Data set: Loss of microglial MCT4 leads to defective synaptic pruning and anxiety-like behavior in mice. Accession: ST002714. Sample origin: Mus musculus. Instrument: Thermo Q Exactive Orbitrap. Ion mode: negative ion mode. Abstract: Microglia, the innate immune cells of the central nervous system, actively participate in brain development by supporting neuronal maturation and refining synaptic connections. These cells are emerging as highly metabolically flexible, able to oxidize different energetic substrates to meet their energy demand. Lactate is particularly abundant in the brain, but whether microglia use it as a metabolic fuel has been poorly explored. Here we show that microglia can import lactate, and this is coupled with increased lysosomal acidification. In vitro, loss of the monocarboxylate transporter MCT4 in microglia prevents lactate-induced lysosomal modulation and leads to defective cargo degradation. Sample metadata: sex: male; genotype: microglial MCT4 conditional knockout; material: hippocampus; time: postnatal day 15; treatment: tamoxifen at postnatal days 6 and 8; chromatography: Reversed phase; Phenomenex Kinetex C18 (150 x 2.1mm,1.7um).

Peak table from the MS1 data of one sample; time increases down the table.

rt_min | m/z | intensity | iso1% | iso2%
1.86 | 326.880 | 8.3e3 | - | -
1.86 | 347.046 | 8.2e3 | - | -
1.86 | 133.941 | 8.2e3 | - | -
1.86 | 201.076 | 7.9e3 | - | -
1.86 | 141.054 | 7.5e3 | - | -
1.86 | 208.945 | 6.5e3 | - | -
1.86 | 103.955 | 5.7e3 | - | -
1.87 | 257.175 | 2.0e4 | - | -
1.87 | 127.896 | 1.8e4 | - | -
1.87 | 147.945 | 1.6e4 | - | -
1.87 | 182.988 | 1.5e4 | - | -
1.87 | 329.233 | 1.5e4 | - | -
1.87 | 361.062 | 1.3e4 | - | -
1.87 | 298.122 | 1.1e4 | - | -
1.88 | 323.168 | 6.7e4 | - | -
1.88 | 555.272 | 6.3e4 | - | -
1.88 | 125.899 | 5.1e4 | - | -
1.88 | 283.191 | 2.7e4 | - | -
1.88 | 165.836 | 1.3e4 | - | -
1.88 | 279.163 | 1.0e5 | - | -
1.88 | 183.010 | 8.6e4 | 7 | -
1.88 | 379.156 | 4.0e4 | - | -
1.88 | 455.142 | 1.8e4 | - | -
1.88 | 134.864 | 1.1e4 | - | -
1.88 | 452.278 | 9.0e3 | - | -
1.88 | 112.050 | 6.0e3 | - | -
1.89 | 138.018 | 9.5e4 | - | -
1.89 | 135.944 | 9.4e4 | - | -
1.89 | 410.237 | 5.7e4 | - | -
1.89 | 137.939 | 4.0e4 | - | -
1.89 | 268.192 | 1.6e4 | - | -
1.89 | 219.087 | 1.2e4 | - | -
1.89 | 210.931 | 9.9e3 | - | -
1.89 | 305.032 | 9.4e3 | - | -
1.89 | 273.134 | 8.0e3 | - | -
1.90 | 359.065 | 9.5e4 | - | -
1.90 | 597.304 | 6.2e4 | - | -
1.90 | 337.184 | 5.9e4 | 22 | -
1.90 | 199.133 | 3.9e4 | - | -
1.90 | 522.283 | 2.1e4 | - | -
1.90 | 343.212 | 2.0e4 | - | -
1.90 | 121.998 | 9.9e3 | - | -
1.90 | 197.026 | 8.8e3 | - | -
1.90 | 213.185 | 6.8e3 | - | -
1.90 | 139.937 | 5.4e3 | - | -
1.90 | 397.226 | 9.6e4 | - | -
1.90 | 236.105 | 7.4e4 | - | -
1.90 | 209.102 | 4.9e4 | - | -
1.90 | 208.104 | 4.9e4 | - | -
1.90 | 707.676 | 4.0e4 | 119 | -
1.90 | 421.226 | 3.9e4 | - | -
1.90 | 329.288 | 3.7e4 | - | -
1.90 | 393.171 | 3.3e4 | - | -
1.90 | 462.299 | 2.5e4 | - | -
1.90 | 332.174 | 2.1e4 | - | -
1.90 | 469.157 | 1.8e4 | - | -
1.90 | 291.160 | 1.8e4 | - | -
1.90 | 238.097 | 1.7e4 | - | -
1.90 | 155.106 | 1.7e4 | - | -
1.90 | 371.083 | 1.7e4 | - | -
1.90 | 572.299 | 1.5e4 | - | -
1.90 | 804.575 | 1.5e4 | - | -
1.90 | 267.109 | 1.4e4 | - | -
1.90 | 163.839 | 1.3e4 | - | -
1.90 | 483.173 | 1.2e4 | - | -
1.90 | 488.128 | 1.1e4 | - | -
1.90 | 207.095 | 1.0e4 | - | -
1.90 | 564.330 | 1.0e4 | - | -
1.90 | 207.115 | 8.5e3 | - | -
1.90 | 190.858 | 8.5e3 | - | -
1.90 | 419.283 | 8.0e3 | - | -
1.90 | 119.016 | 7.9e3 | - | -
1.90 | 227.201 | 7.9e3 | - | -
1.90 | 417.267 | 7.8e3 | - | -
1.90 | 852.567 | 7.5e3 | - | -
1.90 | 253.217 | 7.4e3 | - | -
1.90 | 257.103 | 6.9e3 | - | -
1.90 | 816.575 | 6.9e3 | - | -
1.90 | 355.107 | 6.8e3 | - | -
1.91 | 295.085 | 8.3e4 | - | -
1.91 | 429.180 | 6.7e4 | 22 | 11
1.91 | 352.205 | 6.5e4 | - | -
1.91 | 357.122 | 6.2e4 | - | -
1.91 | 371.138 | 4.2e4 | 21 | -
1.91 | 311.117 | 2.5e4 | - | -
1.91 | 367.160 | 2.0e4 | - | -
1.91 | 818.591 | 1.6e4 | 60 | -
1.91 | 391.288 | 1.4e4 | - | -
1.91 | 296.085 | 1.3e4 | - | -
1.91 | 890.591 | 1.3e4 | - | -
1.91 | 761.580 | 1.2e4 | - | -
1.91 | 624.314 | 1.1e4 | - | -
1.91 | 776.545 | 1.0e4 | - | -
1.91 | 500.278 | 9.5e3 | - | -
1.91 | 357.246 | 9.3e3 | - | -
1.91 | 273.075 | 9.0e3 | - | -
1.91 | 421.262 | 8.6e3 | - | -
1.91 | 187.097 | 6.3e3 | - | -
1.91 | 153.991 | 5.9e3 | - | -
1.91 | 136.862 | 5.9e3 | - | -
